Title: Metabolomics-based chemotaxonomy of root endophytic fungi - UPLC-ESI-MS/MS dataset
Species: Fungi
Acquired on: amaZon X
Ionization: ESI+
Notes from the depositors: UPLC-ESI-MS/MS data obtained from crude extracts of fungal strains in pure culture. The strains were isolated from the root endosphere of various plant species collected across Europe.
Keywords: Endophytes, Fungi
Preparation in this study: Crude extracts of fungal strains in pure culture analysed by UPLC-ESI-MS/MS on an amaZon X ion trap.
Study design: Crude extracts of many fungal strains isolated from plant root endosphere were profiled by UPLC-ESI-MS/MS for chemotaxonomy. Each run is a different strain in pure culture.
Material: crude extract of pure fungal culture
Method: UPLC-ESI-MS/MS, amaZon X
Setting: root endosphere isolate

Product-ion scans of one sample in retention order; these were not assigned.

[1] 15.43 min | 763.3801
mz 529.209 intensity 1000
mz 681.264 intensity 895
mz 682.341 intensity 824
mz 547.294 intensity 711
mz 530.287 intensity 608
mz 413.094 intensity 416
mz 681.493 intensity 402
mz 548.213 intensity 373
mz 529.380 intensity 132
mz 531.267 intensity 100
mz 549.222 intensity 93
mz 680.554 intensity 92
mz 548.478 intensity 80
mz 683.378 intensity 76
mz 543.205 intensity 68
mz 546.149 intensity 68
mz 759.572 intensity 66
mz 760.457 intensity 65
mz 545.188 intensity 64
mz 562.251 intensity 61
mz 760.159 intensity 56
mz 561.022 intensity 50
mz 758.472 intensity 49
mz 396.927 intensity 48
mz 414.209 intensity 41
mz 703.335 intensity 41
mz 759.363 intensity 40
mz 547.761 intensity 39

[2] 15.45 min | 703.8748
mz 569.228 intensity 1000
mz 389.012 intensity 887
mz 570.305 intensity 508
mz 685.505 intensity 440
mz 418.992 intensity 365
mz 487.209 intensity 304
mz 686.267 intensity 298
mz 400.959 intensity 249
mz 478.147 intensity 225
mz 323.085 intensity 184
mz 673.273 intensity 174
mz 436.897 intensity 173
mz 659.620 intensity 162
mz 545.211 intensity 142
mz 252.959 intensity 140
mz 687.409 intensity 130
mz 285.041 intensity 107
mz 389.871 intensity 105
mz 563.709 intensity 105
mz 318.991 intensity 94
mz 519.303 intensity 90
mz 702.335 intensity 87
mz 502.992 intensity 86
mz 390.094 intensity 72
mz 634.789 intensity 68
mz 345.896 intensity 62
mz 329.962 intensity 57
mz 474.083 intensity 55

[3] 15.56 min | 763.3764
mz 682.186 intensity 1000
mz 497.397 intensity 392
mz 413.077 intensity 376
mz 683.539 intensity 340
mz 681.650 intensity 326
mz 683.057 intensity 304
mz 546.084 intensity 273
mz 453.178 intensity 273
mz 524.291 intensity 210
mz 508.366 intensity 207
mz 563.241 intensity 186
mz 553.216 intensity 174
mz 484.271 intensity 148
mz 530.135 intensity 144
mz 589.272 intensity 132
mz 548.178 intensity 110
mz 744.506 intensity 106
mz 761.459 intensity 95
mz 643.270 intensity 95
mz 591.365 intensity 76
mz 529.305 intensity 74
mz 336.863 intensity 69
mz 615.271 intensity 66
mz 689.117 intensity 65
mz 531.395 intensity 64
mz 529.156 intensity 63
mz 547.217 intensity 61
mz 530.301 intensity 55

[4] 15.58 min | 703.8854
mz 597.328 intensity 1000
mz 621.317 intensity 682
mz 623.213 intensity 660
mz 475.022 intensity 637
mz 645.335 intensity 579
mz 570.147 intensity 499
mz 569.403 intensity 490
mz 686.396 intensity 447
mz 388.835 intensity 437
mz 623.439 intensity 353
mz 313.147 intensity 316
mz 621.500 intensity 312
mz 273.086 intensity 303
mz 685.301 intensity 206
mz 309.804 intensity 198
mz 657.522 intensity 158
mz 418.802 intensity 147
mz 405.865 intensity 129
mz 424.204 intensity 120
mz 351.048 intensity 103
mz 604.329 intensity 86
mz 643.204 intensity 73
mz 272.829 intensity 72
mz 622.324 intensity 34

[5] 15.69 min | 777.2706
mz 696.361 intensity 1000
mz 757.576 intensity 484
mz 675.303 intensity 448
mz 697.320 intensity 396
mz 519.344 intensity 380
mz 369.022 intensity 363
mz 250.865 intensity 327
mz 696.148 intensity 320
mz 695.490 intensity 317
mz 759.678 intensity 297
mz 221.059 intensity 286
mz 694.374 intensity 260
mz 385.022 intensity 252
mz 634.522 intensity 209
mz 605.397 intensity 196
mz 693.460 intensity 181
mz 645.429 intensity 175
mz 617.272 intensity 170
mz 760.720 intensity 165
mz 475.146 intensity 152
mz 775.303 intensity 140
mz 501.152 intensity 129
mz 419.148 intensity 115
mz 697.630 intensity 113
mz 362.928 intensity 111
mz 451.177 intensity 101
mz 595.301 intensity 94
mz 688.177 intensity 92

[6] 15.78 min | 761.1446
mz 681.435 intensity 1000
mz 682.350 intensity 383
mz 683.369 intensity 102
mz 561.100 intensity 36
mz 562.161 intensity 30
mz 561.324 intensity 22
mz 680.769 intensity 19
mz 663.430 intensity 15
mz 682.892 intensity 13
mz 414.249 intensity 12
mz 663.148 intensity 11
mz 545.284 intensity 11

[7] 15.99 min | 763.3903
mz 682.353 intensity 1000
mz 482.189 intensity 401
mz 480.213 intensity 246
mz 681.371 intensity 142
mz 681.666 intensity 139
mz 375.058 intensity 129
mz 683.363 intensity 122
mz 681.831 intensity 118
mz 710.397 intensity 108
mz 209.928 intensity 101
mz 483.336 intensity 83
mz 548.272 intensity 70
mz 491.148 intensity 70
mz 481.369 intensity 61
mz 498.288 intensity 58
mz 761.552 intensity 54
mz 500.084 intensity 51
mz 661.428 intensity 50
mz 682.776 intensity 49
mz 498.055 intensity 47
mz 664.397 intensity 45
mz 729.607 intensity 38
mz 671.866 intensity 38
mz 479.240 intensity 37
mz 629.334 intensity 37
mz 665.838 intensity 36
mz 647.459 intensity 35
mz 481.080 intensity 33

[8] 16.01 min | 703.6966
mz 569.274 intensity 1000
mz 621.389 intensity 521
mz 531.178 intensity 450
mz 623.334 intensity 416
mz 686.397 intensity 385
mz 420.011 intensity 246
mz 315.191 intensity 242
mz 400.084 intensity 231
mz 535.053 intensity 214
mz 419.098 intensity 213
mz 569.401 intensity 212
mz 503.147 intensity 205
mz 447.022 intensity 202
mz 225.021 intensity 176
mz 630.522 intensity 160
mz 683.897 intensity 146
mz 558.177 intensity 144
mz 563.210 intensity 140
mz 283.178 intensity 136
mz 570.271 intensity 94
mz 620.615 intensity 90
mz 621.051 intensity 82
mz 364.958 intensity 75
mz 377.020 intensity 74
mz 406.114 intensity 60
mz 269.922 intensity 30
mz 626.393 intensity 26

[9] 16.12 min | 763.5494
mz 500.247 intensity 1000
mz 482.243 intensity 856
mz 481.122 intensity 746
mz 482.008 intensity 671
mz 480.300 intensity 657
mz 498.178 intensity 504
mz 483.158 intensity 463
mz 702.519 intensity 415
mz 583.147 intensity 303
mz 533.678 intensity 247
mz 563.115 intensity 241
mz 275.147 intensity 241
mz 499.299 intensity 231
mz 681.465 intensity 227
mz 743.460 intensity 199
mz 405.991 intensity 189
mz 373.086 intensity 179
mz 502.459 intensity 178
mz 481.253 intensity 171
mz 718.334 intensity 165
mz 704.398 intensity 142
mz 236.022 intensity 131
mz 411.271 intensity 128
mz 501.178 intensity 113
mz 682.461 intensity 105
mz 679.395 intensity 66
mz 627.197 intensity 19

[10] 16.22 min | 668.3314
mz 587.343 intensity 1000
mz 586.351 intensity 641
mz 588.284 intensity 214
mz 498.145 intensity 35
mz 407.116 intensity 21
mz 469.241 intensity 18
mz 531.084 intensity 17
mz 590.327 intensity 17
mz 330.965 intensity 16
mz 589.390 intensity 13
mz 556.993 intensity 11

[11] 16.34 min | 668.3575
mz 587.278 intensity 1000
mz 588.316 intensity 791
mz 588.075 intensity 455
mz 463.274 intensity 347
mz 586.307 intensity 338
mz 242.849 intensity 308
mz 593.397 intensity 304
mz 622.405 intensity 293
mz 434.281 intensity 271
mz 585.584 intensity 253
mz 587.385 intensity 213
mz 652.740 intensity 213
mz 530.157 intensity 208
mz 597.616 intensity 145
mz 652.273 intensity 140
mz 586.085 intensity 124
mz 605.866 intensity 109
mz 632.497 intensity 98
mz 557.210 intensity 69
mz 588.689 intensity 68
mz 496.333 intensity 68
mz 352.051 intensity 59
mz 390.021 intensity 56
mz 414.145 intensity 55
mz 236.896 intensity 49
mz 428.989 intensity 47
mz 523.177 intensity 43
mz 462.928 intensity 37

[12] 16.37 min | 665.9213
mz 586.311 intensity 1000
mz 587.331 intensity 283
mz 586.489 intensity 142
mz 588.403 intensity 81
mz 585.931 intensity 63
mz 646.522 intensity 50
mz 501.171 intensity 42
mz 523.438 intensity 42
mz 380.987 intensity 28
mz 382.147 intensity 23
mz 504.428 intensity 22
mz 585.587 intensity 19
mz 583.236 intensity 19
mz 584.688 intensity 19
mz 532.116 intensity 18
mz 498.116 intensity 17
mz 606.334 intensity 17
mz 599.456 intensity 15
mz 624.369 intensity 15
mz 531.209 intensity 15
mz 633.396 intensity 13
mz 495.240 intensity 13
mz 377.022 intensity 11
mz 649.678 intensity 11
mz 647.341 intensity 10
mz 502.210 intensity 10

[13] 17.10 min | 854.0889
mz 597.420 intensity 1000
mz 598.370 intensity 695
mz 772.924 intensity 240
mz 852.247 intensity 229
mz 573.394 intensity 225
mz 599.450 intensity 225
mz 576.437 intensity 160
mz 569.264 intensity 159
mz 574.455 intensity 153
mz 551.460 intensity 119
mz 782.397 intensity 97
mz 757.492 intensity 96
mz 837.692 intensity 96
mz 571.313 intensity 85
mz 300.991 intensity 85
mz 257.178 intensity 81
mz 595.447 intensity 75
mz 520.273 intensity 72
mz 835.273 intensity 69
mz 825.525 intensity 66
mz 322.053 intensity 64
mz 459.084 intensity 63
mz 596.397 intensity 63
mz 570.183 intensity 62
mz 389.053 intensity 60
mz 771.907 intensity 55
mz 575.355 intensity 54
mz 793.115 intensity 53

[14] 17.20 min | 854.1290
mz 597.419 intensity 1000
mz 574.356 intensity 304
mz 599.490 intensity 281
mz 598.415 intensity 249
mz 830.742 intensity 243
mz 573.481 intensity 193
mz 837.669 intensity 184
mz 571.327 intensity 168
mz 572.315 intensity 125
mz 313.115 intensity 119
mz 835.523 intensity 115
mz 275.116 intensity 113
mz 784.652 intensity 110
mz 836.836 intensity 104
mz 283.178 intensity 96
mz 482.991 intensity 91
mz 597.887 intensity 88
mz 575.423 intensity 86
mz 516.461 intensity 81
mz 469.116 intensity 81
mz 485.115 intensity 81
mz 611.122 intensity 77
mz 830.377 intensity 76
mz 596.222 intensity 74
mz 770.211 intensity 73
mz 329.115 intensity 71
mz 499.178 intensity 70
mz 596.434 intensity 69
